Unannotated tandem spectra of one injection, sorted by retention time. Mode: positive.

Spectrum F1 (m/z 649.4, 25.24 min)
179.1: 40
195.0: 71
220.9: 60
235.1: 41
237.1: 100
253.2: 54
269.1: 71
271.0: 42
281.2: 36
291.1: 60
295.1: 39
311.1: 35
313.3: 65
325.1: 65
326.1: 55
329.2: 51
333.0: 49
355.1: 39
383.4: 38
429.8: 39
517.2: 49
519.2: 49
529.1: 69
561.3: 46
575.1: 70
594.8: 54
614.4: 47
631.4: 51

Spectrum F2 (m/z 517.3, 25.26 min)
187.1: 30
204.9: 60
205.3: 6
235.1: 38
235.5: 4
238.9: 11
255.2: 25
293.1: 100
293.5: 12
295.1: 6
325.1: 12
369.1: 8
379.2: 21
387.3: 56
387.7: 6
438.2: 27

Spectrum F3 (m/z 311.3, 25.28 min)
208.9: 30
264.9: 56
265.3: 7
266.2: 14
283.2: 20
292.3: 100
292.7: 11

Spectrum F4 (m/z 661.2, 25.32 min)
193.1: 62
211.0: 54
227.1: 42
251.1: 59
255.0: 48
257.2: 40
265.2: 64
269.1: 43
284.3: 67
292.0: 36
293.1: 39
308.9: 35
310.1: 56
311.0: 35
325.2: 100
381.1: 61
383.1: 74
403.1: 52
415.3: 63
440.1: 34
457.1: 56
541.2: 39
558.4: 68
559.3: 35
587.3: 40
607.2: 40
614.9: 34
626.2: 35

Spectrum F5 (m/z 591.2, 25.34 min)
197.1: 47
209.1: 54
211.1: 87
219.1: 40
237.1: 81
251.1: 67
255.1: 95
271.1: 99
288.9: 39
295.1: 52
297.2: 43
313.1: 41
325.2: 65
341.1: 39
345.2: 40
357.2: 66
367.2: 43
369.1: 78
383.2: 88
385.2: 72
387.0: 54
401.1: 44
431.1: 65
445.2: 38
461.2: 43
517.3: 79
531.0: 39
555.3: 100

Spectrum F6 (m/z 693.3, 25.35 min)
219.2: 41
237.2: 73
239.1: 38
251.1: 50
267.1: 63
271.1: 75
301.1: 51
311.1: 47
323.1: 54
323.9: 41
325.1: 58
341.1: 57
345.0: 38
357.1: 69
371.1: 100
385.1: 56
437.2: 43
441.2: 57
444.3: 47
469.0: 40
473.3: 42
485.1: 38
501.1: 60
515.1: 42
545.3: 40
619.4: 91
637.7: 39
658.6: 49

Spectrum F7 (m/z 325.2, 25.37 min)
212.9: 44
267.1: 100
267.4: 9
268.2: 47
293.2: 11
308.2: 98
308.6: 12

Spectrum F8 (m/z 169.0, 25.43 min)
109.4: 100
109.7: 26
110.3: 11
113.3: 5
122.4: 5
123.3: 62
123.7: 10
127.3: 5
140.3: 4
141.1: 33
141.5: 5
149.1: 5
150.3: 5
151.2: 39
151.5: 12

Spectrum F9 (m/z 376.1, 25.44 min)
109.3: 21
111.5: 15
123.4: 20
139.1: 29
163.1: 16
181.1: 23
196.9: 10
213.1: 21
217.3: 42
245.1: 9
246.9: 32
261.2: 20
271.0: 50
287.1: 17
301.1: 45
317.3: 16
319.1: 22
329.1: 100
329.4: 17
336.1: 20
336.8: 19
339.1: 19
339.9: 14
341.2: 29
357.3: 8
358.2: 13
376.1: 30
376.4: 14

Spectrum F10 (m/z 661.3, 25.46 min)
197.0: 100
239.1: 44
247.9: 38
267.1: 64
284.5: 29
307.0: 58
309.1: 34
329.1: 38
339.1: 55
359.1: 33
370.8: 32
373.0: 34
383.6: 47
397.2: 92
399.2: 36
401.1: 33
453.2: 34
457.1: 67
531.1: 32
534.3: 29
573.3: 33
587.3: 33
591.2: 40
601.7: 29
603.3: 34
607.2: 34
625.1: 30
643.2: 30

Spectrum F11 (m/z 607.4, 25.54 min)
181.1: 29
189.2: 31
210.1: 35
211.0: 33
239.2: 34
253.0: 69
255.1: 94
269.0: 58
295.2: 47
311.2: 71
325.1: 36
341.2: 65
343.2: 33
345.2: 55
357.2: 30
370.3: 39
385.2: 73
401.1: 100
403.1: 47
409.2: 38
415.2: 33
445.1: 37
446.2: 38
477.2: 60
522.2: 30
549.1: 35
571.3: 83
589.3: 47

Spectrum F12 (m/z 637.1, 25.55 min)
209.0: 34
213.0: 22
223.0: 29
267.0: 25
271.1: 22
283.0: 28
285.1: 25
293.1: 22
295.1: 30
309.1: 22
327.1: 28
329.1: 50
341.2: 24
357.2: 39
371.2: 49
373.0: 29
403.2: 25
415.2: 30
431.2: 31
437.2: 28
445.2: 26
475.1: 24
535.1: 37
561.1: 24
563.2: 33
618.3: 24
619.4: 100
620.3: 56

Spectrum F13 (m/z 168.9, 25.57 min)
82.8: 7
95.4: 12
108.6: 5
109.4: 100
109.8: 17
110.4: 18
122.3: 4
123.2: 28
127.2: 8
141.2: 12
149.1: 10
150.1: 14
151.1: 45
151.5: 8
169.1: 4

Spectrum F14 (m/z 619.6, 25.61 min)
175.1: 29
244.9: 13
275.2: 100
275.6: 11
295.1: 79
295.5: 9
309.1: 10
337.2: 37
337.6: 5
363.2: 5
444.9: 21
513.1: 15
527.3: 12
531.3: 11
601.4: 50
601.8: 5

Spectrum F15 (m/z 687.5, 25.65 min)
195.1: 61
293.1: 62
320.2: 74
321.1: 57
323.1: 73
329.1: 53
337.1: 54
351.2: 95
353.2: 74
365.3: 56
371.0: 55
378.0: 52
381.2: 57
383.2: 62
405.2: 68
407.1: 81
425.2: 76
439.4: 89
459.1: 60
470.1: 99
532.8: 63
553.4: 71
567.3: 65
583.2: 81
613.3: 66
627.4: 76
628.1: 70
651.2: 100

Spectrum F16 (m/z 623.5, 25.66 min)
181.0: 46
192.8: 30
210.9: 64
228.8: 49
250.1: 34
255.1: 38
268.2: 56
269.0: 50
271.1: 71
283.2: 58
301.1: 31
309.1: 34
311.1: 53
314.9: 36
344.1: 54
421.5: 50
447.0: 32
461.0: 31
469.3: 36
501.2: 31
503.8: 34
516.3: 37
517.4: 63
548.2: 46
549.3: 100
573.2: 31
587.1: 58
589.2: 38

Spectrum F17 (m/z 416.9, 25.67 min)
123.3: 16
156.1: 22
169.1: 20
183.1: 27
194.1: 20
197.1: 59
207.1: 19
209.3: 20
211.1: 40
212.9: 38
225.1: 22
227.1: 18
255.0: 50
256.1: 26
263.1: 21
277.1: 36
281.9: 20
282.9: 30
285.1: 16
285.9: 19
287.2: 26
357.1: 40
370.2: 22
372.1: 39
398.1: 75
398.6: 52
399.2: 100
407.2: 30

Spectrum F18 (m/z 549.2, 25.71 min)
270.9: 27
332.2: 100
332.6: 12
349.0: 53
349.4: 7
382.8: 20
407.7: 14
419.2: 35

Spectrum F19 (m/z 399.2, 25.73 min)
117.0: 85
117.4: 9
133.4: 32
169.3: 32
177.0: 6
191.1: 9
202.9: 34
234.9: 22
248.1: 24
287.1: 17
323.3: 44
323.7: 4
340.2: 17
353.2: 53
353.6: 8
363.3: 36
371.3: 95
371.6: 11
381.2: 100
381.6: 11

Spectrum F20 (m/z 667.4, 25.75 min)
195.0: 72
221.1: 45
235.1: 51
250.9: 45
253.0: 61
255.1: 100
285.1: 65
295.2: 46
297.1: 69
311.1: 57
313.0: 64
345.1: 50
351.2: 63
353.3: 42
376.0: 41
403.2: 39
423.1: 62
425.2: 58
435.3: 40
444.4: 41
447.3: 47
459.2: 98
483.8: 59
557.2: 52
565.3: 41
575.4: 45
593.3: 79
608.4: 43

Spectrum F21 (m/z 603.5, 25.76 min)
193.0: 41
195.1: 37
209.0: 78
209.6: 32
211.0: 38
255.1: 59
256.2: 47
267.0: 100
283.0: 72
311.1: 100
335.0: 32
341.1: 73
343.1: 74
345.9: 33
357.2: 28
363.2: 65
364.9: 45
414.6: 71
415.2: 89
428.2: 60
455.2: 38
471.2: 86
529.3: 63
530.2: 29
557.3: 35
558.1: 98
567.4: 58
571.4: 36

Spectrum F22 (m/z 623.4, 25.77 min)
181.2: 52
197.0: 83
199.1: 53
211.1: 100
220.1: 48
226.8: 94
237.1: 59
250.9: 52
267.0: 82
269.1: 52
283.1: 69
307.1: 97
311.2: 59
312.1: 70
327.1: 48
329.1: 51
343.2: 61
345.1: 76
399.2: 58
415.2: 87
419.1: 49
425.2: 47
473.3: 50
501.3: 69
513.3: 47
555.3: 62
586.2: 48
605.3: 95

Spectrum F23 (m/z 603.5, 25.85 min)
195.0: 48
209.1: 58
221.0: 46
225.0: 47
251.1: 89
253.0: 86
255.1: 56
267.1: 56
281.1: 56
283.1: 67
295.0: 49
309.2: 44
323.0: 39
341.1: 72
342.2: 36
345.2: 34
357.1: 50
369.2: 100
379.0: 63
383.2: 44
395.1: 73
397.2: 58
415.2: 37
445.2: 45
487.3: 63
515.2: 62
516.1: 58
527.2: 45

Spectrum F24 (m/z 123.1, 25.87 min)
95.9: 1
121.1: 1
123.3: 100

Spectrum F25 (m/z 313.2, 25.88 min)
109.6: 5
149.2: 7
153.2: 7
164.9: 10
169.1: 6
181.0: 45
181.4: 7
183.2: 6
194.9: 23
208.9: 6
235.1: 10
237.2: 22
241.1: 5
253.1: 24
255.0: 22
260.9: 9
267.9: 11
269.2: 8
276.1: 6
277.0: 18
281.2: 10
285.8: 9
294.2: 29
294.5: 5
295.2: 22
297.1: 18
313.1: 100
313.5: 10

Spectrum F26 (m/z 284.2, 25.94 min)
164.9: 1
181.0: 1
185.0: 1
190.9: 1
196.9: 1
223.0: 1
226.1: 1
239.2: 1
265.1: 3
265.5: 1
266.1: 1
284.3: 100

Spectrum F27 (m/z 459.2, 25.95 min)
151.0: 22
168.0: 26
177.2: 29
179.1: 40
181.1: 41
197.0: 46
237.0: 35
253.0: 41
255.1: 100
257.1: 33
267.1: 28
268.2: 23
269.2: 64
273.0: 28
294.1: 24
297.1: 35
311.1: 56
327.1: 44
329.1: 24
371.1: 25
385.2: 53
401.3: 27
423.2: 22
425.2: 23
429.2: 23
440.2: 43
440.5: 22
441.2: 39

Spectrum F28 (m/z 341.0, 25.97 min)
111.2: 7
121.4: 10
138.2: 7
139.3: 18
179.2: 7
181.1: 16
183.0: 10
186.8: 10
209.0: 66
209.3: 13
218.9: 22
223.1: 12
244.1: 7
251.1: 13
252.1: 12
253.2: 18
277.2: 10
278.1: 7
280.1: 23
282.9: 18
293.9: 13
305.0: 33
316.9: 11
319.8: 7
322.2: 35
323.1: 13
332.2: 15
341.2: 100

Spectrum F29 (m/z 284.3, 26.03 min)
123.3: 1
133.2: 1
167.1: 1
169.0: 1
177.0: 2
188.9: 1
195.0: 1
196.9: 1
206.9: 1
208.9: 2
237.2: 1
239.3: 1
242.0: 1
249.0: 1
265.1: 3
266.1: 1
267.2: 2
272.9: 1
284.3: 100
284.7: 19

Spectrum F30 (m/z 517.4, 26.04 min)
177.0: 20
197.0: 30
209.0: 21
223.0: 73
235.1: 34
237.0: 27
253.0: 39
255.0: 100
256.0: 25
268.2: 34
269.1: 39
271.1: 26
285.1: 22
295.1: 23
298.1: 23
299.1: 24
311.1: 74
325.1: 28
329.3: 29
341.1: 21
357.1: 25
382.3: 22
385.2: 34
387.1: 40
413.3: 21
425.0: 21
443.1: 67
499.2: 43

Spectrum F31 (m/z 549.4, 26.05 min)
181.1: 23
193.1: 29
195.0: 25
197.0: 61
211.0: 26
235.0: 24
237.2: 32
253.0: 52
267.1: 34
269.1: 73
271.1: 49
282.9: 31
287.3: 23
288.1: 31
319.1: 24
327.1: 80
341.1: 32
353.1: 23
366.1: 28
385.2: 36
475.2: 32
489.8: 31
491.1: 23
513.4: 41
515.1: 53
531.3: 100
531.6: 25
532.3: 58

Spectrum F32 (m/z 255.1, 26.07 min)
123.3: 22
137.8: 25
181.0: 100
181.3: 10
196.9: 38
210.4: 48
210.9: 4

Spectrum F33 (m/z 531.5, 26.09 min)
201.1: 13
205.1: 23
231.2: 55
231.6: 7
232.1: 17
321.2: 61
321.6: 6
328.1: 26
382.2: 88
382.6: 9
425.1: 63
425.5: 6
431.2: 40
443.3: 100
443.7: 10
444.3: 46
512.2: 45
513.4: 80
513.8: 8
514.4: 96
514.9: 10

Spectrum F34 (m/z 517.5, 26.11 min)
195.1: 45
197.1: 62
207.1: 42
209.2: 40
210.9: 40
235.0: 81
237.1: 66
249.1: 57
253.1: 74
255.0: 89
285.2: 42
291.2: 68
297.1: 90
310.2: 45
311.1: 49
325.2: 51
329.2: 50
346.3: 40
357.2: 100
369.1: 42
425.3: 42
443.2: 53
443.9: 44
451.3: 53
482.7: 41
483.2: 48
498.2: 46
499.2: 49

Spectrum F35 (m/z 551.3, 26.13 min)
159.2: 28
181.1: 26
197.1: 51
207.1: 39
209.1: 24
211.1: 29
251.1: 42
253.0: 24
255.0: 84
269.1: 36
271.1: 51
285.1: 31
311.1: 28
313.1: 30
327.1: 26
329.1: 71
345.1: 77
359.0: 40
365.1: 23
393.2: 22
403.1: 36
417.1: 21
477.2: 100
493.3: 30
505.1: 28
517.2: 22
533.3: 35
551.2: 30

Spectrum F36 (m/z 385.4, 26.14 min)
123.3: 23
177.0: 33
181.1: 44
197.1: 33
209.0: 39
210.9: 51
223.1: 25
224.9: 21
237.1: 38
253.0: 24
255.1: 61
255.4: 38
267.1: 69
275.3: 30
279.1: 22
284.9: 59
293.1: 23
295.1: 28
296.2: 24
300.1: 23
309.0: 34
310.1: 41
310.6: 22
311.1: 100
324.4: 33
343.4: 21
353.1: 24
366.2: 75

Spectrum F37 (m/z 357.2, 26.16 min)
183.8: 48
184.2: 6
197.1: 14
209.1: 73
209.9: 100
210.4: 10
222.9: 24
283.1: 41
283.5: 5

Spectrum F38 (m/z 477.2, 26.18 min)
180.2: 30
181.2: 100
181.6: 11
183.2: 11
209.2: 47
211.1: 26
254.9: 71
255.3: 7
269.1: 36
269.5: 18
271.1: 24
295.9: 51
296.3: 6
325.0: 22
330.2: 23
345.1: 11
385.1: 70
385.5: 8
403.2: 67
403.6: 8
431.2: 17
443.3: 24

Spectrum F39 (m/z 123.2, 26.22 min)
95.9: 1
123.3: 100

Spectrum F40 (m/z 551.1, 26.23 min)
181.1: 41
195.1: 33
197.0: 32
211.1: 31
251.2: 26
252.9: 23
255.1: 100
255.4: 21
267.0: 36
269.2: 24
271.0: 47
285.1: 21
329.1: 31
343.0: 18
345.1: 29
359.1: 29
366.1: 18
395.1: 17
403.2: 23
419.1: 29
431.2: 19
459.2: 22
477.2: 58
492.2: 18
493.1: 30
505.2: 20
519.3: 16
533.2: 21

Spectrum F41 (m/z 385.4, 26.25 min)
121.3: 26
123.2: 27
135.2: 26
137.2: 47
157.1: 34
181.0: 55
197.0: 43
209.9: 34
212.7: 66
223.1: 66
225.0: 100
235.1: 27
237.2: 81
238.1: 60
253.1: 64
255.1: 83
297.1: 53
305.3: 30
311.1: 82
324.3: 41
327.2: 39
339.2: 63
348.2: 45
348.8: 43
349.3: 33
353.1: 63
366.2: 95
367.1: 78

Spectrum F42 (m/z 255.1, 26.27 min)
123.3: 100
123.7: 11
137.1: 83
137.4: 6
138.1: 76
138.4: 6
139.1: 25
181.1: 83
181.5: 4
183.1: 30
196.8: 60
197.2: 5
208.8: 29

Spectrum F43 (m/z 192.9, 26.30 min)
151.3: 1
175.1: 1
193.0: 100
193.3: 18

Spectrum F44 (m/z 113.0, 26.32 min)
85.6: 1
111.5: 4
113.3: 100

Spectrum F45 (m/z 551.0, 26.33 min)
173.1: 42
195.0: 42
197.0: 79
211.1: 63
254.2: 34
255.1: 67
266.9: 34
269.0: 70
270.9: 30
286.2: 34
299.2: 33
309.2: 57
310.2: 32
329.2: 92
335.9: 63
343.2: 68
345.1: 87
355.1: 31
361.2: 36
403.1: 68
413.1: 34
419.2: 35
420.3: 44
451.2: 36
477.2: 100
505.4: 37
515.2: 33
533.3: 73

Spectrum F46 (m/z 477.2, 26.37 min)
137.0: 19
196.9: 55
197.4: 5
221.1: 57
221.5: 6
238.9: 30
255.0: 84
255.4: 8
268.9: 21
271.1: 36
336.2: 49
336.6: 6
345.3: 100
345.7: 10
389.1: 8
403.1: 49
403.4: 4

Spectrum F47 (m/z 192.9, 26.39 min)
165.1: 1
175.2: 1
193.0: 100

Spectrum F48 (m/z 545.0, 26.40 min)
178.9: 25
196.9: 29
205.2: 31
209.1: 41
222.9: 47
225.0: 29
239.0: 49
246.9: 25
251.1: 36
253.1: 100
265.1: 25
270.3: 25
283.0: 60
285.0: 28
295.2: 50
297.0: 33
311.1: 54
323.2: 26
325.2: 37
339.1: 26
353.2: 30
355.2: 62
357.2: 50
385.2: 55
471.1: 44
475.3: 25
508.1: 28
526.2: 56

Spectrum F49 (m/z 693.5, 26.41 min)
197.0: 63
209.1: 37
248.9: 36
251.1: 55
255.1: 35
281.1: 39
294.0: 72
295.1: 33
329.3: 30
339.2: 33
343.2: 37
345.2: 44
353.1: 34
371.2: 46
373.2: 45
385.2: 77
397.2: 36
402.9: 35
415.2: 31
420.3: 30
429.2: 51
489.2: 47
503.2: 100
563.3: 73
601.2: 49
619.2: 35
639.3: 53
675.2: 93

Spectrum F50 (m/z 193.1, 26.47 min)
133.2: 2
135.2: 2
165.0: 2
175.0: 3
193.0: 100
193.3: 23

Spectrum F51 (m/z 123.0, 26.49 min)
122.3: 12
123.2: 100

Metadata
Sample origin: Heteropterys umbellata
Instrument: Amazon SL (Bruker Daltonics amaZon series)
Sample: extract: ethanol-water (4:1); setting: Sao , Brazil; method: LC-MS/MS positive ESI, C18, ion trap; material: leaves
Title: Heteropterys umbellata (Malpighiaceae) plant extracts
Accession: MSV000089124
